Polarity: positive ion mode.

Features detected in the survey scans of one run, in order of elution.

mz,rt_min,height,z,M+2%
128.957,8.87,4.3e1,-,-
182.988,8.87,2.8e1,-,-
171.998,8.87,1.0e1,-,-
159.968,8.89,1.3e1,-,-
111.987,8.90,1.9e1,-,-
155.001,8.90,2.7e1,-,-
184.983,8.91,1.2e1,-,-
155.006,8.92,3.9e1,-,-
143.961,8.96,9.6e0,-,-
201.015,8.96,2.5e1,-,-
139.987,8.96,2.2e1,-,-
100.511,8.97,1.7e1,-,-
241.896,8.97,1.5e1,-,-
149.959,8.97,1.1e1,-,-
186.968,8.98,3.6e1,-,-
169.983,8.98,1.4e1,-,-
127.041,8.99,9.1e0,-,-
467.239,9.00,3.5e1,-,-
369.173,9.01,2.9e1,-,-
489.253,9.01,1.9e1,1,-
486.110,9.01,4.9e1,-,-
419.234,9.01,4.2e1,1,-
281.112,9.01,3.7e1,-,-
826.291,9.01,1.6e1,-,-
112.966,9.01,1.1e1,-,-
130.975,9.02,3.8e1,-,-
147.067,9.03,1.8e1,-,-
389.191,9.04,5.4e1,-,-
265.113,9.05,1.4e1,-,-
159.970,9.05,9.1e0,-,-
440.107,9.07,1.5e1,-,-
489.108,9.07,1.6e1,-,-
369.182,9.08,2.8e1,-,-
115.969,9.08,1.7e1,-,-
288.287,9.08,1.1e1,-,-
490.258,9.08,1.0e1,-,-
128.957,9.11,4.2e1,-,-
467.249,9.11,3.1e1,-,-
434.248,9.11,1.3e1,-,-
106.076,9.11,1.1e1,-,-
389.199,9.12,3.4e1,-,-
111.985,9.12,1.5e1,-,-
433.252,9.12,5.6e1,-,-
419.232,9.14,4.4e1,-,-
241.894,9.16,1.3e1,-,-
159.981,9.16,9.5e0,-,-
100.514,9.17,1.9e1,-,-
165.990,9.17,8.1e0,-,-
102.095,9.19,2.7e1,-,-
101.075,9.19,1.1e1,-,-
201.019,9.20,1.9e1,-,-
281.112,9.24,2.2e1,-,-
102.099,9.24,2.0e1,-,-
795.361,9.24,1.4e1,-,-
121.071,9.25,4.5e1,-,-
147.072,9.26,1.5e1,-,-
489.122,9.26,1.3e1,-,-
267.136,9.27,3.6e1,-,-
100.514,9.28,2.2e1,-,-
102.095,9.28,2.1e1,-,-
185.991,9.28,1.3e1,-,-
159.970,9.28,1.0e1,-,-
275.199,9.28,1.2e1,-,-
142.969,9.28,1.0e1,-,-
268.141,9.29,9.1e0,-,-
111.524,9.30,1.8e1,-,-
115.971,9.30,1.8e1,-,-
112.962,9.31,1.1e1,-,-
130.973,9.32,3.4e1,-,-
184.996,9.34,1.3e1,-,-
145.938,9.34,9.1e0,-,-
155.005,9.35,3.7e1,-,-
113.967,9.36,5.5e1,-,-
201.016,9.36,2.3e1,-,-
155.001,9.37,3.2e1,-,-
115.968,9.37,1.7e1,-,-
169.982,9.39,1.2e1,-,-
275.211,9.43,1.1e1,-,-
201.011,9.45,2.8e1,-,-
130.970,9.46,3.6e1,-,-
115.971,9.47,1.6e1,-,-
111.526,9.47,1.5e1,-,-
159.975,9.47,1.0e1,-,-
112.021,9.48,4.9e1,-,-
141.005,9.48,1.0e1,-,-
258.900,9.50,1.0e1,-,-
113.023,9.50,9.1e0,-,-
112.521,9.51,1.4e1,-,-
111.987,9.53,1.7e1,-,-
185.991,9.56,1.3e1,-,-
293.223,9.56,1.1e1,-,-
112.964,9.56,1.1e1,-,-
112.518,9.60,1.0e1,-,-
111.523,9.63,1.6e1,-,-
142.974,9.64,1.2e1,-,-
158.013,9.67,1.7e1,-,-
112.957,9.68,9.1e0,-,-
112.020,9.69,5.2e1,-,-
182.988,9.69,2.9e1,-,-
155.008,9.71,2.7e1,-,-
142.961,9.71,9.2e0,-,-
115.969,9.72,2.2e1,-,-
130.971,9.75,3.2e1,-,-
144.993,9.75,8.6e0,-,-
333.226,9.77,9.1e0,-,-
141.006,9.77,8.7e0,-,-
159.974,9.78,1.4e1,-,-
102.097,9.78,1.4e1,-,-
184.991,9.79,1.8e1,-,-
183.089,9.81,3.2e1,-,-
241.895,9.81,1.5e1,-,-
112.524,9.81,1.0e1,-,-
110.022,9.82,3.0e1,-,-
112.965,9.82,1.1e1,-,-
139.995,9.83,2.2e1,-,-
145.947,9.83,1.2e1,-,-
258.894,9.85,1.0e1,-,-
100.512,9.86,3.0e1,-,-
201.015,9.86,2.2e1,-,-
101.074,9.87,1.3e1,-,-
182.985,9.88,2.4e1,-,-
169.984,9.88,1.5e1,-,-
113.018,9.89,1.3e1,-,-
142.965,9.89,1.1e1,-,-
144.987,9.89,1.2e1,-,-
143.963,9.90,1.8e1,-,-
128.956,9.91,3.9e1,-,-
460.278,9.92,2.6e1,-,-
115.966,9.93,1.6e1,-,-
241.890,9.94,1.4e1,-,-
415.224,9.95,5.2e1,-,-
516.319,9.95,8.1e0,-,-
111.524,9.96,2.0e1,-,-
155.001,9.97,2.9e1,-,-
461.275,9.97,1.4e1,-,-
447.265,9.98,1.0e1,-,-
117.964,9.98,9.1e0,-,-
158.968,9.99,5.4e1,-,-
201.013,9.99,2.4e1,-,-
460.286,10.03,1.8e1,1,-
115.968,10.03,1.7e1,-,-
141.001,10.04,1.1e1,-,-
102.093,10.05,1.6e1,-,-
113.023,10.07,1.3e1,-,-
165.989,10.08,1.2e1,-,-
101.074,10.09,9.1e0,-,-
337.247,10.11,5.4e1,-,-
182.987,10.11,2.3e1,-,-
111.520,10.11,1.7e1,-,-
337.241,10.11,5.5e1,-,-
130.973,10.12,2.6e1,-,-
110.020,10.12,1.9e1,-,-
113.969,10.13,4.7e1,-,-
191.183,10.13,2.9e1,-,-
184.992,10.13,1.6e1,-,-
107.084,10.13,8.1e0,-,-
135.121,10.14,3.7e1,-,-
155.003,10.14,3.0e1,-,-
338.239,10.14,1.1e1,-,-
360.321,10.15,4.6e1,-,-
405.357,10.15,1.4e1,-,-
102.093,10.15,1.2e1,-,-
185.996,10.15,1.2e1,-,-
660.378,10.16,5.9e1,-,-
341.278,10.16,1.4e1,-,-
121.104,10.16,1.1e1,-,-
113.017,10.16,1.1e1,-,-
367.665,10.16,4.1e1,-,-
516.331,10.16,1.7e1,-,-
158.966,10.17,5.5e1,-,-
615.304,10.17,1.8e1,-,-
701.357,10.18,2.7e1,-,-
571.258,10.18,2.4e1,-,-
336.275,10.18,1.2e1,-,-
708.422,10.18,1.0e1,-,-
361.324,10.18,9.1e0,-,-
112.964,10.18,8.9e0,-,-
366.159,10.19,4.7e1,-,-
704.333,10.19,3.2e1,-,-
110.023,10.19,2.8e1,-,-
704.825,10.19,1.9e1,-,-
201.015,10.19,1.6e1,-,-
731.798,10.19,1.3e1,-,-
1033.544,10.19,8.1e0,-,-
700.366,10.20,5.7e1,-,-
678.384,10.20,2.4e1,-,-
285.131,10.20,9.7e0,-,-
705.344,10.21,4.0e1,-,-
100.509,10.21,2.0e1,-,-
115.971,10.21,1.7e1,-,-
169.984,10.21,1.1e1,-,-
332.304,10.21,9.1e0,-,-
355.277,10.21,1.5e1,-,-
779.322,10.21,1.3e1,-,-
241.889,10.21,1.3e1,-,-
1032.533,10.21,1.1e1,-,-
342.285,10.21,9.2e0,-,-
733.290,10.22,2.3e1,-,-
615.313,10.22,1.5e1,-,-
111.985,10.22,1.4e1,-,-
376.309,10.23,3.8e1,-,-
661.388,10.23,1.4e1,-,-
341.285,10.24,2.9e1,-,-
182.988,10.24,2.5e1,-,-
365.664,10.24,9.7e0,-,-
155.000,10.25,2.0e1,-,-
569.253,10.25,1.9e1,-,-
112.519,10.25,1.1e1,-,-
140.956,10.25,8.1e0,-,-
700.378,10.26,4.7e1,-,-
368.653,10.26,1.4e1,-,-
113.020,10.26,1.0e1,-,-
696.431,10.27,1.6e1,-,-
338.260,10.27,1.0e1,-,-
354.278,10.27,5.7e1,-,-
201.012,10.27,1.9e1,-,-
102.099,10.27,1.4e1,-,-
376.318,10.28,3.9e1,-,-
420.338,10.28,3.3e1,-,-
262.233,10.28,1.0e1,-,-
112.963,10.28,9.6e0,-,-
354.285,10.29,5.7e1,-,-
115.967,10.29,2.0e1,-,-
112.521,10.29,1.7e1,-,-
149.133,10.29,9.1e0,-,-
358.171,10.29,9.1e0,-,-
705.346,10.30,2.3e1,-,-
102.095,10.30,1.3e1,-,-
678.370,10.30,1.1e1,-,-
101.075,10.30,8.9e0,-,-
337.245,10.32,4.1e1,-,-
498.323,10.32,3.3e1,-,-
110.020,10.32,2.4e1,-,-
369.154,10.32,1.1e1,-,-
360.321,10.33,2.8e1,-,-
139.994,10.33,2.0e1,-,-
377.325,10.33,1.4e1,-,-
434.357,10.34,3.1e1,-,-
297.247,10.34,1.9e1,-,-
425.299,10.36,2.3e1,-,-
143.964,10.37,1.3e1,-,-
158.007,10.37,1.3e1,-,-
135.123,10.38,2.3e1,-,-
477.285,10.39,3.7e1,-,-
156.992,10.40,8.1e0,-,-
480.321,10.41,1.0e1,-,-
151.100,10.42,1.5e1,-,-
779.296,10.42,9.1e0,-,-
100.513,10.43,2.3e1,-,-
285.130,10.43,1.7e1,-,-
730.786,10.43,1.5e1,-,-
1152.649,10.43,9.1e0,-,-
704.346,10.43,4.4e1,-,-
595.296,10.43,4.1e1,-,-
128.956,10.43,2.8e1,-,-
341.277,10.43,2.0e1,-,-
779.306,10.43,1.4e1,-,-
706.335,10.44,4.1e1,-,-
360.315,10.44,2.9e1,-,-
346.298,10.44,2.5e1,-,-
191.186,10.44,2.1e1,-,-
201.015,10.44,1.9e1,-,-
286.122,10.44,1.4e1,-,-
706.349,10.45,4.5e1,-,-
735.301,10.45,1.2e1,-,-
366.153,10.46,5.2e1,-,-
376.320,10.46,3.1e1,-,-
111.523,10.46,1.8e1,-,-
182.991,10.46,1.8e1,-,-
1406.676,10.46,1.4e1,-,-
1371.775,10.46,1.0e1,-,-
735.314,10.46,1.0e1,-,-
1353.728,10.46,9.1e0,-,-
569.250,10.47,2.2e1,-,-
673.312,10.47,1.6e1,-,-
707.338,10.48,2.6e1,-,-
420.337,10.48,2.3e1,-,-
731.802,10.48,9.7e0,-,-
366.159,10.49,4.7e1,-,-
368.154,10.49,4.6e1,1,-
498.327,10.49,3.7e1,-,-
367.658,10.49,3.4e1,-,-
734.291,10.49,1.6e1,-,-
1043.016,10.49,1.3e1,-,-
741.282,10.49,1.3e1,-,-
704.353,10.49,4.6e1,-,-
678.390,10.49,2.5e1,-,-
130.968,10.49,2.1e1,-,-
732.303,10.50,4.9e1,-,-
704.335,10.50,4.3e1,2,-
366.651,10.50,1.7e1,-,-
143.960,10.50,1.5e1,-,-
729.299,10.50,1.3e1,-,-
705.837,10.51,5.1e1,2,-
1152.657,10.51,2.5e1,-,-
100.514,10.51,2.3e1,-,-
728.307,10.51,1.7e1,-,-
128.960,10.52,2.1e1,-,-
569.238,10.52,2.0e1,-,-
575.286,10.52,1.2e1,-,-
604.807,10.54,1.0e1,-,-
141.004,10.54,9.1e0,-,-
404.342,10.54,4.6e1,-,-
130.971,10.54,2.3e1,-,-
154.999,10.54,2.0e1,-,-
128.956,10.56,2.9e1,-,-
468.314,10.56,1.7e1,-,-
286.630,10.56,1.4e1,-,-
286.126,10.57,2.0e1,-,-
112.520,10.57,9.1e0,-,-
286.636,10.59,1.9e1,-,-
659.381,10.60,3.0e1,-,-
355.280,10.60,1.5e1,-,-
261.230,10.62,4.8e1,-,-
113.019,10.62,1.2e1,-,-
169.984,10.63,1.2e1,-,-
450.229,10.63,1.0e1,-,-
368.659,10.63,1.0e1,-,-
115.970,10.64,2.0e1,-,-
201.012,10.64,1.8e1,-,-
452.249,10.65,2.7e1,-,-
117.964,10.65,1.0e1,-,-
618.253,10.65,9.1e0,-,-
572.257,10.65,9.1e0,-,-
140.998,10.65,1.0e1,-,-
412.218,10.66,1.8e1,-,-
293.222,10.67,9.1e0,-,-
696.414,10.68,1.3e1,-,-
366.378,10.68,8.1e0,-,-
733.297,10.70,1.5e1,-,-
625.806,10.70,1.1e1,-,-
101.074,10.71,1.1e1,-,-
158.968,10.72,4.2e1,-,-
113.970,10.73,4.7e1,-,-
111.524,10.73,2.3e1,-,-
286.625,10.73,1.3e1,-,-
243.215,10.74,1.3e1,-,-
143.964,10.75,2.1e1,-,-
677.392,10.75,1.8e1,1,-
285.130,10.75,9.1e0,-,-
677.371,10.76,2.2e1,-,-
569.236,10.76,1.5e1,-,-
139.995,10.76,2.3e1,-,-
335.265,10.77,5.5e1,-,-
700.373,10.77,5.1e1,-,-
700.360,10.78,4.2e1,1,-
100.513,10.78,2.6e1,-,-
309.216,10.78,1.2e1,-,-
577.286,10.80,5.6e1,-,-
102.096,10.80,1.8e1,-,-
113.016,10.80,1.3e1,-,-
113.022,10.84,1.2e1,-,-
158.966,10.85,4.8e1,-,-
115.971,10.86,1.9e1,-,-
477.292,10.87,5.0e1,-,-
165.995,10.87,1.0e1,-,-
278.229,10.87,5.8e1,-,-
111.981,10.88,9.2e0,-,-
201.012,10.89,1.7e1,-,-
102.092,10.89,1.5e1,-,-
432.890,10.90,1.0e1,-,-
184.990,10.91,2.1e1,-,-
182.987,10.93,2.9e1,-,-
100.510,10.93,2.7e1,-,-
351.157,10.93,8.1e0,-,-
334.254,10.95,4.9e1,-,-
155.004,10.95,2.2e1,-,-
101.075,10.95,9.1e0,-,-
494.336,10.96,1.6e1,-,-
696.424,10.96,1.3e1,-,-
506.257,10.96,1.2e1,-,-
241.888,10.96,9.7e0,-,-
469.252,10.97,2.4e1,-,-
130.970,10.97,2.0e1,-,-
145.961,10.97,1.5e1,-,-
182.982,10.98,2.8e1,-,-
186.959,10.98,1.5e1,-,-
528.254,10.98,1.0e1,-,-
487.259,11.01,4.7e1,-,-
278.224,11.01,3.8e1,-,-
115.965,11.02,1.6e1,-,-
102.095,11.02,1.2e1,-,-
165.994,11.02,1.1e1,-,-
366.386,11.03,1.5e1,-,-
100.012,11.04,9.1e0,-,-
1016.539,11.05,9.1e0,-,-
110.022,11.06,3.0e1,-,-
982.570,11.06,1.5e1,-,-
113.019,11.06,1.3e1,-,-
128.957,11.08,2.2e1,-,-
115.971,11.08,1.7e1,-,-
632.205,11.09,3.3e1,-,-
182.991,11.09,2.0e1,-,-
291.204,11.09,1.9e1,-,-
141.006,11.09,1.6e1,-,-
559.172,11.09,1.2e1,-,-
634.208,11.10,1.5e1,-,-
561.286,11.11,4.5e1,-,-
143.967,11.11,2.0e1,-,-
335.177,11.11,1.1e1,-,-
